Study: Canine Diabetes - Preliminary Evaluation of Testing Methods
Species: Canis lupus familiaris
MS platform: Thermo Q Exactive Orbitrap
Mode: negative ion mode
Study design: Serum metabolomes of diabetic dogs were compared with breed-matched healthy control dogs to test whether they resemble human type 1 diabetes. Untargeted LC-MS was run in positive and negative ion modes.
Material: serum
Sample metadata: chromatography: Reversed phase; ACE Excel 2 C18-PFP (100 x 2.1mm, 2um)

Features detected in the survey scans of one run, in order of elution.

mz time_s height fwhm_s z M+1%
854.589 864 2.3e5 47 - -
856.606 864 1.4e5 51 1 49
220.849 864 1.0e5 49 - -
882.622 864 3.8e4 35 1 47
98.939 864 1.8e5 57 - -
746.555 864 5.6e4 35 - -
486.884 864 4.0e4 6 - -
508.337 866 5.9e4 7 - -
636.349 867 3.7e5 6 1 28
558.333 867 2.6e5 6 1 28
708.280 867 7.2e4 6 1 48
117.060 867 6.7e4 6 - -
116.795 867 5.4e4 12 - -
409.307 867 4.6e4 3 - -
668.288 867 3.7e4 3 - -
135.895 869 2.7e5 50 - -
548.297 869 2.6e5 4 1 30
116.961 869 1.2e5 30 - -
195.906 869 4.0e4 36 - -
132.900 869 1.1e5 50 - -
620.227 869 6.4e4 4 - -
664.382 871 4.5e4 4 - -
99.925 872 2.6e5 3 - -
855.594 872 1.1e5 49 - -
116.897 872 1.1e5 16 - -
902.522 872 8.9e4 34 - -
831.595 873 4.1e5 50 - -
853.580 873 2.4e5 36 - -
217.854 873 1.7e5 48 - -
898.491 873 1.7e5 30 1 60
116.963 873 1.2e5 18 - -
894.549 873 9.0e4 30 1 60
924.506 873 4.8e4 9 - -
463.291 873 4.8e4 5 - -
295.228 874 7.9e4 5 - -
833.606 874 6.0e4 50 - -
594.378 874 5.6e4 4 1 42
506.324 874 7.2e4 3 - -
519.299 874 3.9e4 9 - -
205.966 875 6.0e4 23 - -
